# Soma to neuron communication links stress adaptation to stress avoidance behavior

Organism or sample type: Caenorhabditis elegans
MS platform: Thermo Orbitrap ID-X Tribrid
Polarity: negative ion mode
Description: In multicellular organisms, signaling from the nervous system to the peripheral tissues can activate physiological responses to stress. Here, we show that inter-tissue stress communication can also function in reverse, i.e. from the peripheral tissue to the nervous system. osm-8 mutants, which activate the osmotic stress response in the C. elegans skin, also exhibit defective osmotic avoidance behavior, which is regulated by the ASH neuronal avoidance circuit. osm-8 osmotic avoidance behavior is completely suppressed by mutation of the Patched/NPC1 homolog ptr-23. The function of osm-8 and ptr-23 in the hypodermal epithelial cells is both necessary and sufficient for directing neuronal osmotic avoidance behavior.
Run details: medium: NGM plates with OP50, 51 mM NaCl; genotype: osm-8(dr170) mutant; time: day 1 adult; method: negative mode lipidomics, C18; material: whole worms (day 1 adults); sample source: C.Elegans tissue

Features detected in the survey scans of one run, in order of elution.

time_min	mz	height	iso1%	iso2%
16.59	589.286	7.0e4	-	-
16.59	551.271	6.6e4	-	-
16.59	886.548	6.4e4	-	-
16.59	389.145	5.7e4	-	-
16.59	828.484	5.4e4	-	-
16.59	325.311	5.3e4	-	-
16.59	413.327	4.9e4	-	-
16.59	388.205	4.8e4	-	-
16.59	469.244	4.8e4	-	-
16.59	507.354	4.7e4	-	-
16.59	411.238	4.2e4	-	-
16.59	300.117	3.9e4	-	-
16.62	309.171	6.9e4	-	-
16.62	448.227	5.2e4	-	-
16.62	359.243	4.9e4	-	-
16.64	892.564	1.6e5	52	-
16.64	813.537	7.9e4	-	-
16.64	699.541	5.6e4	-	-
16.64	425.218	3.5e4	-	-
16.67	1370.154	1.5e5	81	-
16.67	591.302	4.6e4	-	-
16.69	786.645	1.8e5	-	-
16.69	927.677	1.2e5	-	-
16.69	305.023	6.5e4	-	-
16.72	715.551	2.3e5	-	-
16.72	723.534	1.7e5	-	-
16.72	820.534	9.4e4	-	-
16.72	639.520	6.1e4	-	-
16.72	668.510	3.6e4	-	-
16.74	840.572	1.8e5	-	-
16.74	940.668	9.8e4	-	-
16.74	289.165	8.7e4	-	-
16.74	423.420	4.7e4	-	-
16.77	727.572	1.3e5	-	-
16.77	549.291	9.3e4	-	-
16.77	529.301	6.8e4	-	-
16.77	427.233	6.7e4	-	-
16.77	369.228	5.9e4	-	-
16.77	499.254	5.1e4	-	-
16.77	404.200	5.0e4	-	-
16.77	454.192	4.9e4	-	-
16.77	515.322	4.8e4	-	-
16.77	439.306	4.1e4	-	-
16.77	297.097	4.0e4	-	-
16.79	704.559	2.3e5	66	-
16.79	798.644	2.2e5	58	-
16.79	861.641	2.2e5	-	-
16.79	793.570	2.0e5	45	-
16.79	311.186	1.5e5	-	-
16.79	1490.152	1.5e5	105	76
16.79	491.249	1.4e5	-	-
16.79	374.190	1.1e5	-	-
16.79	834.621	1.0e5	-	-
16.79	515.286	8.7e4	-	-
16.79	383.171	7.5e4	-	-
16.79	435.259	7.3e4	-	-
16.79	469.353	6.5e4	-	-
16.79	339.181	6.4e4	-	-
16.79	397.332	6.3e4	-	-
16.79	603.302	5.6e4	-	-
16.79	367.249	5.4e4	-	-
16.79	314.010	5.2e4	-	-
16.79	441.212	5.0e4	-	-
16.79	274.101	4.8e4	-	-
16.79	367.176	4.7e4	-	-
16.79	523.276	4.7e4	-	-
16.79	300.153	4.4e4	-	-
16.79	605.281	4.3e4	-	-
16.79	409.207	4.2e4	-	-
16.79	411.202	4.1e4	-	-
16.79	559.348	4.1e4	-	-
16.79	491.213	3.9e4	-	-
16.82	1484.139	2.0e5	84	77
16.82	730.618	1.9e5	-	-
16.82	473.284	1.5e5	-	-
16.82	517.301	1.3e5	-	-
16.82	547.276	1.2e5	-	-
16.82	301.202	1.2e5	-	-
16.82	429.176	8.8e4	-	-
16.82	575.307	8.6e4	-	-
16.82	353.196	8.3e4	-	-
16.82	403.270	8.3e4	-	-
16.82	371.280	7.9e4	-	-
16.82	907.535	7.7e4	-	-
16.82	413.254	7.6e4	-	-
16.82	441.322	7.5e4	-	-
16.82	367.285	7.4e4	-	-
16.82	345.119	7.3e4	-	-
16.82	383.243	7.2e4	-	-
16.82	415.270	7.2e4	-	-
16.82	559.312	6.9e4	-	-
16.82	309.280	6.9e4	-	-
16.82	591.338	6.8e4	-	-
16.82	340.293	6.6e4	-	-
16.82	517.228	6.2e4	-	-
16.82	281.103	6.1e4	-	-
16.82	455.228	6.0e4	-	-
16.82	420.232	5.9e4	-	-
16.82	549.255	5.9e4	-	-
16.82	371.134	5.4e4	-	-
16.82	607.333	5.4e4	-	-
16.82	577.323	5.3e4	-	-
16.82	416.237	5.2e4	-	-
16.82	385.150	5.2e4	-	-
16.82	397.295	5.2e4	-	-
16.82	561.328	5.0e4	-	-
16.82	471.296	5.0e4	-	-
16.82	427.270	4.9e4	-	-
16.82	507.281	4.8e4	-	-
16.82	476.258	4.6e4	-	-
16.82	485.275	4.6e4	-	-
16.82	573.291	4.5e4	-	-
16.82	257.066	4.5e4	-	-
16.82	397.259	4.3e4	-	-
16.82	589.322	3.9e4	-	-
16.82	510.219	3.8e4	-	-
16.82	571.312	3.7e4	-	-
16.84	957.687	1.8e5	56	-
16.84	874.653	1.6e5	62	-
16.84	299.259	8.4e4	-	-
16.84	595.542	7.9e4	-	-
16.84	295.228	7.5e4	-	-
16.84	848.637	6.9e4	-	-
16.84	462.242	6.5e4	-	-
16.84	459.296	6.3e4	-	-
16.84	448.226	5.3e4	-	-
16.84	331.212	4.4e4	-	-
16.84	499.291	4.4e4	-	-
16.84	483.369	4.4e4	-	-
16.84	605.317	4.2e4	-	-
16.84	290.132	4.1e4	-	-
16.84	559.275	4.1e4	-	-
16.84	423.384	4.1e4	-	-
16.84	283.255	3.8e4	-	-
16.84	561.255	3.6e4	-	-
16.87	894.580	1.4e5	56	-
16.87	815.552	6.5e4	-	-
16.87	447.187	5.7e4	-	-
16.87	531.244	4.2e4	-	-
16.87	879.662	4.2e4	-	-
16.87	415.306	3.7e4	-	-
16.87	513.270	3.6e4	-	-
16.90	796.585	1.3e5	-	-
16.92	743.606	2.4e5	43	-
16.92	746.570	1.2e5	-	-
16.92	494.223	4.5e4	-	-
16.92	882.658	4.2e4	-	-
16.92	325.311	3.5e4	-	-
16.95	972.695	2.3e5	-	-
16.95	691.551	2.0e5	49	-
16.95	866.648	1.8e5	41	-
16.95	369.997	3.9e4	-	-
16.97	798.562	5.6e4	-	-
16.97	470.188	5.1e4	-	-
16.97	254.220	3.8e4	-	-
17.00	838.593	2.3e5	53	-
17.00	685.573	1.7e5	-	-
17.00	822.601	1.1e5	-	-
17.05	640.588	1.1e5	-	-
17.05	995.726	8.1e4	57	-
17.05	682.525	4.9e4	-	-
17.07	301.093	3.6e4	-	-
17.10	714.625	1.2e5	-	-
17.12	653.536	2.1e5	41	-
17.15	828.391	2.4e5	-	-
17.15	708.614	1.0e5	-	-
17.18	810.601	1.5e5	-	-
17.18	685.540	1.1e5	-	-
17.18	800.577	9.3e4	-	-
17.18	436.182	5.3e4	-	-
17.18	539.271	3.5e4	-	-
17.20	443.247	2.2e5	-	-
17.20	698.593	1.9e5	47	-
17.20	682.629	1.7e5	-	-
17.20	714.588	1.4e5	-	-
17.20	711.590	1.3e5	-	-
17.20	780.635	1.3e5	-	-
17.20	752.549	7.5e4	-	-
17.20	359.243	6.1e4	-	-
17.20	321.192	5.9e4	-	-
17.20	353.306	5.1e4	-	-
17.20	446.247	3.7e4	-	-
17.23	796.629	2.3e5	40	-
17.23	838.677	1.7e5	-	-
17.23	878.816	1.6e5	48	-
17.23	706.609	1.5e5	-	-
17.23	786.609	1.5e5	-	-
17.23	710.593	1.5e5	-	-
17.23	846.604	1.3e5	-	-
17.23	773.541	1.2e5	-	-
17.23	752.640	1.1e5	-	-
17.23	712.609	9.1e4	-	-
17.23	900.668	9.0e4	-	-
17.23	971.703	8.8e4	-	-
17.23	713.612	8.3e4	-	-
17.23	641.090	8.0e4	-	-
17.23	868.685	7.7e4	-	-
17.23	402.221	7.2e4	-	-
17.23	740.604	7.0e4	-	-
17.23	280.236	6.8e4	-	-
